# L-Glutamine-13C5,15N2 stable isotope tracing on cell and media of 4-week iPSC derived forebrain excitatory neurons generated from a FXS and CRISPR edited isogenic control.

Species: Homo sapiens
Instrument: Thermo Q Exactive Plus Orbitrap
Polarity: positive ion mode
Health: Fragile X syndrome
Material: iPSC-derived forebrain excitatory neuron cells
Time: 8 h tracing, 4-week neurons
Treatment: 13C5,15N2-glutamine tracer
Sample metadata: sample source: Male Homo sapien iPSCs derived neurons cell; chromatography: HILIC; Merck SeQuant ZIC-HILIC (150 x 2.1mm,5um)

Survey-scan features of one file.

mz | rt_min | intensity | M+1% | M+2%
198.128 | 6.34 | 6.9e4 | - | -
309.227 | 6.34 | 5.7e4 | - | -
87.094 | 6.34 | 5.3e4 | - | -
232.118 | 6.36 | 4.1e5 | 17 | -
356.185 | 6.36 | 2.3e5 | - | -
175.119 | 6.36 | 2.3e5 | - | -
79.042 | 6.36 | 2.1e5 | - | -
280.169 | 6.36 | 1.9e5 | - | -
376.060 | 6.36 | 1.8e5 | - | -
140.038 | 6.36 | 1.6e5 | - | -
186.124 | 6.36 | 1.3e5 | - | -
154.098 | 6.36 | 1.2e5 | - | -
212.085 | 6.36 | 1.2e5 | - | -
161.092 | 6.36 | 9.7e4 | - | -
124.076 | 6.36 | 8.5e4 | - | -
175.108 | 6.36 | 8.1e4 | - | -
156.066 | 6.36 | 7.2e4 | - | -
80.050 | 6.39 | 6.6e5 | - | -
356.217 | 6.39 | 2.4e5 | - | -
300.105 | 6.39 | 2.1e5 | - | -
241.085 | 6.39 | 1.9e5 | - | -
245.057 | 6.39 | 1.9e5 | - | -
238.086 | 6.39 | 1.5e5 | - | -
228.123 | 6.39 | 9.2e4 | - | -
306.095 | 6.39 | 9.0e4 | - | -
244.079 | 6.39 | 8.6e4 | - | -
260.113 | 6.41 | 8.3e5 | 21 | -
76.095 | 6.41 | 7.4e5 | - | -
339.195 | 6.41 | 7.1e5 | - | -
148.097 | 6.41 | 5.2e5 | - | -
298.161 | 6.41 | 5.0e5 | - | -
374.213 | 6.41 | 2.9e5 | 27 | -
314.139 | 6.41 | 2.4e5 | - | -
284.114 | 6.41 | 1.9e5 | - | -
196.064 | 6.41 | 1.5e5 | - | -
396.195 | 6.41 | 1.3e5 | - | -
291.085 | 6.41 | 1.3e5 | - | -
340.259 | 6.41 | 1.1e5 | - | -
166.098 | 6.41 | 1.1e5 | - | -
270.148 | 6.41 | 9.3e4 | - | -
168.069 | 6.41 | 9.1e4 | - | -
203.139 | 6.41 | 9.1e4 | - | -
300.158 | 6.41 | 8.6e4 | - | -
488.394 | 6.41 | 8.5e4 | - | -
336.120 | 6.41 | 8.2e4 | - | -
170.129 | 6.41 | 8.1e4 | - | -
146.165 | 6.41 | 7.7e4 | - | -
128.144 | 6.41 | 6.8e4 | - | -
250.093 | 6.41 | 6.1e4 | - | -
203.081 | 6.41 | 5.8e4 | - | -
96.081 | 6.43 | 9.8e5 | 11 | -
118.090 | 6.43 | 9.7e5 | - | -
118.079 | 6.43 | 7.5e5 | - | -
72.084 | 6.43 | 6.4e5 | - | -
118.092 | 6.43 | 6.1e5 | - | -
118.094 | 6.43 | 4.6e5 | - | -
92.037 | 6.43 | 4.3e5 | - | -
72.086 | 6.43 | 3.4e5 | - | -
72.085 | 6.43 | 2.9e5 | - | -
301.111 | 6.43 | 2.6e5 | - | -
72.085 | 6.43 | 2.1e5 | - | -
418.177 | 6.43 | 1.8e5 | - | -
140.069 | 6.43 | 1.0e5 | - | -
500.296 | 6.43 | 9.0e4 | - | -
303.133 | 6.43 | 8.6e4 | - | -
100.040 | 6.43 | 7.8e4 | - | -
195.088 | 6.43 | 5.7e4 | - | -
154.134 | 6.46 | 1.5e5 | - | -
263.135 | 6.46 | 1.2e5 | - | -
341.103 | 6.46 | 1.0e5 | - | -
224.120 | 6.46 | 6.7e4 | - | -
597.111 | 6.48 | 1.1e5 | - | -
131.082 | 6.48 | 9.7e4 | - | -
308.134 | 6.48 | 7.3e4 | - | -
194.102 | 6.51 | 8.5e5 | - | -
113.035 | 6.51 | 1.2e5 | - | -
515.238 | 6.51 | 1.2e5 | - | -
149.060 | 6.51 | 1.2e5 | - | -
181.097 | 6.51 | 6.8e4 | - | -
575.130 | 6.53 | 4.2e5 | - | -
187.108 | 6.53 | 1.1e5 | - | -
319.167 | 6.53 | 1.1e5 | - | -
190.050 | 6.53 | 9.3e4 | - | -
339.264 | 6.53 | 8.1e4 | - | -
398.232 | 6.53 | 7.3e4 | - | -
290.269 | 6.53 | 5.9e4 | - | -
160.035 | 6.55 | 2.7e5 | - | -
116.062 | 6.55 | 2.4e5 | - | -
278.248 | 6.55 | 1.5e5 | - | -
247.098 | 6.55 | 7.9e4 | - | -
102.066 | 6.55 | 5.5e4 | - | -
337.179 | 6.58 | 7.4e5 | 14 | -
116.065 | 6.58 | 5.2e5 | - | -
531.269 | 6.58 | 4.1e5 | 27 | -
514.279 | 6.58 | 4.0e5 | 31 | -
315.152 | 6.58 | 2.0e5 | - | -
397.144 | 6.58 | 1.9e5 | - | -
153.102 | 6.58 | 1.8e5 | - | -
371.148 | 6.58 | 1.4e5 | - | -
328.129 | 6.58 | 1.2e5 | - | -
261.030 | 6.58 | 1.1e5 | - | -
156.102 | 6.58 | 1.0e5 | - | -
73.292 | 6.58 | 8.7e4 | - | -
91.055 | 6.60 | 7.7e5 | - | -
388.098 | 6.60 | 5.9e5 | 17 | -
354.169 | 6.60 | 5.8e5 | - | -
89.080 | 6.60 | 2.6e5 | - | -
308.113 | 6.60 | 1.6e5 | - | -
587.224 | 6.60 | 1.4e5 | - | -
124.112 | 6.60 | 1.1e5 | - | -
71.063 | 6.60 | 1.1e5 | - | -
186.197 | 6.60 | 8.1e4 | - | -
141.102 | 6.63 | 2.0e5 | - | -
154.123 | 6.63 | 1.1e5 | - | -
163.133 | 6.63 | 1.1e5 | - | -
149.082 | 6.63 | 1.1e5 | - | -
156.138 | 6.63 | 1.0e5 | - | -
582.232 | 6.63 | 6.8e4 | - | -
591.153 | 6.65 | 1.4e5 | - | -
123.092 | 6.65 | 1.3e5 | - | -
220.133 | 6.65 | 1.1e5 | - | -
167.154 | 6.65 | 1.1e5 | - | -
186.149 | 6.65 | 9.8e4 | - | -
137.071 | 6.65 | 9.7e4 | - | -
124.040 | 6.65 | 7.7e4 | - | -
569.158 | 6.65 | 7.1e4 | - | -
577.204 | 6.67 | 5.5e5 | 29 | -
182.072 | 6.67 | 4.8e5 | - | -
116.079 | 6.67 | 3.8e5 | - | -
117.077 | 6.67 | 3.1e5 | - | -
120.084 | 6.67 | 3.0e5 | - | -
116.058 | 6.67 | 2.8e5 | - | -
116.031 | 6.67 | 2.8e5 | - | -
122.085 | 6.67 | 2.7e5 | - | -
309.165 | 6.67 | 2.3e5 | - | -
182.165 | 6.67 | 2.3e5 | - | -
604.214 | 6.67 | 1.9e5 | - | -
185.092 | 6.67 | 1.5e5 | - | -
108.081 | 6.67 | 1.1e5 | - | -
156.150 | 6.67 | 1.1e5 | - | -
279.059 | 6.67 | 1.1e5 | - | -
167.062 | 6.67 | 1.1e5 | - | -
135.092 | 6.67 | 1.1e5 | - | -
75.057 | 6.67 | 1.1e5 | - | -
114.128 | 6.67 | 1.1e5 | - | -
197.129 | 6.67 | 1.0e5 | - | -
171.145 | 6.67 | 9.9e4 | - | -
112.112 | 6.67 | 9.7e4 | - | -
328.295 | 6.67 | 8.9e4 | - | -
120.078 | 6.67 | 6.7e4 | - | -
246.095 | 6.70 | 1.0e6 | - | -
116.076 | 6.70 | 9.4e5 | - | -
104.107 | 6.70 | 5.9e5 | - | -
182.088 | 6.70 | 5.5e5 | - | -
138.066 | 6.70 | 2.0e5 | - | -
144.081 | 6.70 | 1.8e5 | - | -
198.076 | 6.70 | 1.5e5 | - | -
555.221 | 6.70 | 1.4e5 | - | -
106.065 | 6.70 | 1.4e5 | - | -
82.066 | 6.70 | 1.3e5 | - | -
198.128 | 6.70 | 1.1e5 | - | -
115.087 | 6.72 | 8.9e5 | 9 | -
107.061 | 6.72 | 5.3e5 | - | -
260.072 | 6.72 | 4.6e5 | - | -
109.076 | 6.72 | 4.0e5 | - | -
107.049 | 6.72 | 2.2e5 | - | -
279.159 | 6.72 | 2.1e5 | - | -
327.158 | 6.72 | 2.1e5 | - | -
126.092 | 6.72 | 1.8e5 | - | -
420.179 | 6.72 | 1.6e5 | - | -
316.137 | 6.72 | 1.4e5 | - | -
225.116 | 6.72 | 1.2e5 | - | -
94.066 | 6.72 | 1.2e5 | - | -
248.090 | 6.72 | 1.1e5 | - | -
211.105 | 6.72 | 9.3e4 | - | -
94.046 | 6.72 | 8.8e4 | - | -
121.065 | 6.74 | 9.0e5 | 11 | -
223.108 | 6.74 | 8.5e5 | - | -
114.066 | 6.74 | 7.6e5 | - | -
164.071 | 6.74 | 5.9e5 | - | -
204.063 | 6.74 | 5.4e5 | - | -
183.078 | 6.74 | 5.2e5 | - | -
178.123 | 6.74 | 4.4e5 | - | -
370.164 | 6.74 | 4.2e5 | - | -
137.060 | 6.74 | 4.2e5 | - | -
132.081 | 6.74 | 4.1e5 | - | -
206.081 | 6.74 | 3.9e5 | - | -
160.076 | 6.74 | 3.2e5 | - | -
189.123 | 6.74 | 3.1e5 | - | -
103.055 | 6.74 | 2.5e5 | - | -
403.189 | 6.74 | 1.8e5 | - | -
566.198 | 6.74 | 1.7e5 | - | -
163.075 | 6.74 | 1.4e5 | - | -
134.060 | 6.74 | 1.4e5 | - | -
207.106 | 6.74 | 1.3e5 | - | -
105.045 | 6.74 | 1.3e5 | - | -
620.209 | 6.74 | 1.2e5 | - | -
178.086 | 6.74 | 1.2e5 | - | -
177.102 | 6.74 | 9.8e4 | - | -
174.112 | 6.74 | 9.8e4 | - | -
246.133 | 6.74 | 9.5e4 | - | -
192.102 | 6.74 | 8.3e4 | - | -
228.196 | 6.74 | 7.3e4 | - | -
168.113 | 6.74 | 5.3e4 | - | -
142.096 | 6.77 | 2.9e5 | - | -
208.097 | 6.77 | 2.9e5 | - | -
455.185 | 6.77 | 2.6e5 | - | -
275.103 | 6.77 | 1.9e5 | - | -
109.065 | 6.77 | 1.5e5 | - | -
472.175 | 6.77 | 1.2e5 | - | -
263.084 | 6.77 | 1.0e5 | - | -
261.121 | 6.77 | 9.9e4 | - | -
100.040 | 6.77 | 8.9e4 | - | -
161.096 | 6.77 | 8.8e4 | - | -
331.044 | 6.77 | 6.8e4 | - | -
87.045 | 6.77 | 6.3e4 | - | -
105.103 | 6.77 | 6.1e4 | - | -
436.175 | 6.79 | 9.5e5 | 19 | -
146.980 | 6.79 | 3.3e5 | - | -
429.101 | 6.79 | 2.7e5 | 29 | -
437.133 | 6.79 | 1.6e5 | - | -
220.098 | 6.79 | 1.5e5 | - | -
260.058 | 6.79 | 1.3e5 | - | -
401.101 | 6.79 | 1.0e5 | - | -
285.124 | 6.79 | 1.0e5 | - | -
146.165 | 6.79 | 1.0e5 | - | -
186.160 | 6.79 | 9.8e4 | - | -
588.180 | 6.79 | 9.4e4 | - | -
170.129 | 6.79 | 7.9e4 | - | -
458.143 | 6.79 | 6.8e4 | - | -
100.112 | 6.82 | 1.0e6 | - | -
293.057 | 6.82 | 9.9e5 | - | -
318.109 | 6.82 | 4.1e5 | - | -
445.165 | 6.82 | 2.3e5 | - | -
407.106 | 6.82 | 1.3e5 | - | -
193.095 | 6.82 | 1.2e5 | - | -
144.138 | 6.82 | 1.2e5 | - | -
146.154 | 6.82 | 1.1e5 | - | -
295.054 | 6.82 | 1.1e5 | - | -
632.156 | 6.82 | 1.1e5 | - | -
212.106 | 6.82 | 1.1e5 | - | -
123.067 | 6.82 | 8.8e4 | - | -
167.118 | 6.82 | 8.2e4 | - | -
126.128 | 6.82 | 8.0e4 | - | -
302.081 | 6.82 | 7.1e4 | - | -
136.112 | 6.82 | 6.4e4 | - | -
167.089 | 6.82 | 6.3e4 | - | -
139.123 | 6.84 | 9.8e5 | - | -
300.159 | 6.84 | 5.4e5 | - | -
210.197 | 6.84 | 2.9e5 | - | -
299.065 | 6.84 | 2.5e5 | - | -
242.019 | 6.84 | 2.1e5 | - | -
222.043 | 6.84 | 1.5e5 | - | -
426.151 | 6.84 | 1.4e5 | - | -
313.175 | 6.84 | 6.8e4 | - | -
91.095 | 6.84 | 6.6e4 | - | -
286.104 | 6.86 | 1.4e5 | - | -
340.259 | 6.86 | 9.6e4 | - | -
376.175 | 6.89 | 2.8e5 | - | -
128.082 | 6.89 | 1.4e5 | - | -
122.076 | 6.89 | 1.0e5 | - | -
140.071 | 6.89 | 8.7e4 | - | -
405.199 | 6.89 | 7.9e4 | - | -
175.123 | 6.89 | 6.4e4 | - | -
83.061 | 6.91 | 8.2e5 | - | -
333.169 | 6.91 | 3.6e5 | - | -
195.123 | 6.91 | 2.6e5 | - | -
118.123 | 6.91 | 1.8e5 | - | -
187.144 | 6.91 | 1.4e5 | - | -
339.264 | 6.91 | 1.3e5 | - | -
228.171 | 6.91 | 7.5e4 | - | -
198.128 | 6.91 | 5.8e4 | - | -
102.128 | 6.94 | 5.0e5 | - | -
248.027 | 6.94 | 2.4e5 | - | -
285.069 | 6.94 | 1.1e5 | - | -
133.076 | 6.94 | 7.1e4 | - | -
284.035 | 6.94 | 6.6e4 | - | -
200.165 | 6.94 | 6.5e4 | - | -
215.139 | 6.94 | 4.8e4 | - | -
162.104 | 6.96 | 9.9e5 | - | -
162.102 | 6.96 | 4.7e5 | - | -
360.180 | 6.96 | 3.4e5 | - | -
200.058 | 6.96 | 1.8e5 | - | -
216.232 | 6.96 | 1.7e5 | - | -
195.113 | 6.96 | 1.1e5 | - | -
83.086 | 6.96 | 8.5e4 | - | -
130.123 | 6.96 | 6.2e4 | - | -
343.189 | 6.98 | 3.5e5 | - | -
192.086 | 6.98 | 3.3e5 | - | -
244.064 | 6.98 | 3.1e5 | - | -
416.373 | 6.98 | 2.2e5 | - | -
125.038 | 6.98 | 1.6e5 | - | -
123.078 | 6.98 | 1.6e5 | - | -
206.139 | 6.98 | 1.6e5 | - | -
165.120 | 6.98 | 1.2e5 | - | -
156.991 | 6.98 | 9.8e4 | - | -
213.160 | 6.98 | 9.5e4 | - | -
398.232 | 6.98 | 8.5e4 | - | -
165.102 | 6.98 | 8.0e4 | - | -
140.107 | 6.98 | 7.6e4 | - | -
95.086 | 6.98 | 7.4e4 | - | -
297.159 | 6.98 | 6.8e4 | - | -
264.001 | 6.98 | 5.0e4 | - | -
102.092 | 7.01 | 6.3e5 | - | -
144.927 | 7.01 | 2.4e5 | - | -
212.212 | 7.01 | 1.2e5 | - | -
180.044 | 7.01 | 1.1e5 | - | -
169.134 | 7.01 | 9.7e4 | - | -
122.006 | 7.01 | 9.7e4 | - | -
186.944 | 7.01 | 9.6e4 | - | -
170.081 | 7.01 | 9.3e4 | - | -
112.040 | 7.01 | 7.8e4 | - | -
200.128 | 7.01 | 6.6e4 | - | -
271.143 | 7.01 | 5.8e4 | - | -
128.954 | 7.03 | 8.4e5 | - | -
164.067 | 7.03 | 7.1e5 | 15 | 19
101.108 | 7.03 | 3.4e5 | - | -
278.101 | 7.03 | 2.9e5 | - | -
89.108 | 7.03 | 2.3e5 | - | -
158.165 | 7.03 | 1.8e5 | - | -
97.992 | 7.03 | 1.6e5 | - | -
89.071 | 7.03 | 1.4e5 | - | -
136.087 | 7.03 | 1.3e5 | - | -
214.144 | 7.03 | 8.6e4 | - | -
147.078 | 7.03 | 7.8e4 | - | -
179.093 | 7.03 | 7.7e4 | - | -
184.043 | 7.03 | 7.5e4 | - | -
201.160 | 7.03 | 6.3e4 | - | -
168.946 | 7.03 | 6.0e4 | - | -
286.237 | 7.03 | 5.1e4 | - | -
123.041 | 7.06 | 9.3e5 | 13 | -
163.110 | 7.06 | 8.4e5 | - | -
103.039 | 7.06 | 3.0e5 | - | -
204.087 | 7.06 | 1.6e5 | - | -
146.118 | 7.06 | 1.1e5 | - | -
183.160 | 7.06 | 9.9e4 | - | -
154.098 | 7.06 | 9.2e4 | - | -
302.196 | 7.06 | 8.2e4 | - | -
184.133 | 7.06 | 7.0e4 | - | -
144.982 | 7.08 | 6.5e5 | - | -
162.126 | 7.08 | 5.6e5 | - | -
162.097 | 7.08 | 4.9e5 | - | -
708.510 | 7.08 | 9.4e4 | - | -
172.169 | 7.08 | 8.5e4 | - | -
436.341 | 7.08 | 7.9e4 | - | -
139.018 | 7.10 | 4.7e5 | - | -
188.092 | 7.10 | 1.6e5 | - | -
250.009 | 7.10 | 1.2e5 | - | -
134.081 | 7.10 | 8.0e4 | - | -
149.082 | 7.10 | 7.9e4 | - | -
134.060 | 7.10 | 6.9e4 | - | -
74.061 | 7.13 | 1.0e6 | - | -
421.105 | 7.13 | 1.5e5 | - | -
167.051 | 7.13 | 1.4e5 | - | -
162.137 | 7.13 | 1.3e5 | - | -
320.098 | 7.13 | 1.2e5 | - | -
87.045 | 7.13 | 6.5e4 | - | -
130.098 | 7.13 | 5.3e4 | - | -
74.024 | 7.15 | 6.1e5 | - | -
397.045 | 7.15 | 2.2e5 | - | -
109.102 | 7.15 | 1.3e5 | - | -
161.096 | 7.15 | 8.9e4 | - | -
375.062 | 7.18 | 2.1e5 | - | -
225.991 | 7.18 | 2.0e5 | - | -
353.080 | 7.18 | 1.4e5 | - | -
124.042 | 7.18 | 1.3e5 | - | -
375.050 | 7.18 | 1.3e5 | - | -
353.068 | 7.18 | 1.1e5 | - | -
399.122 | 7.18 | 8.0e4 | - | -
197.090 | 7.18 | 6.0e4 | - | -
160.116 | 7.18 | 5.1e4 | - | -
204.009 | 7.20 | 9.7e5 | 6 | -
181.008 | 7.20 | 3.1e5 | - | -
281.170 | 7.20 | 2.6e5 | - | -
280.103 | 7.20 | 1.6e5 | - | -
115.050 | 7.20 | 9.8e4 | - | -
244.030 | 7.20 | 6.6e4 | - | -
198.128 | 7.20 | 6.6e4 | - | -
75.027 | 7.22 | 5.0e5 | - | -
167.053 | 7.22 | 2.5e5 | - | -
298.103 | 7.22 | 2.5e5 | - | -
175.108 | 7.22 | 2.0e5 | - | -
387.161 | 7.22 | 1.2e5 | - | -
404.151 | 7.22 | 1.1e5 | - | -
212.084 | 7.22 | 1.1e5 | - | -
368.036 | 7.22 | 8.2e4 | - | -
366.061 | 7.22 | 6.3e4 | - | -
152.107 | 7.22 | 4.8e4 | - | -
102.055 | 7.25 | 5.7e5 | - | -
194.085 | 7.25 | 3.3e5 | - | -
286.129 | 7.25 | 3.1e5 | - | -
340.099 | 7.25 | 1.5e5 | - | -
124.059 | 7.25 | 1.4e5 | - | -
203.139 | 7.25 | 1.2e5 | - | -
531.177 | 7.25 | 1.1e5 | - | -
166.039 | 7.25 | 9.7e4 | - | -
315.038 | 7.25 | 9.0e4 | - | -
127.050 | 7.25 | 8.9e4 | - | -
150.128 | 7.25 | 8.8e4 | - | -
257.153 | 7.25 | 6.8e4 | - | -
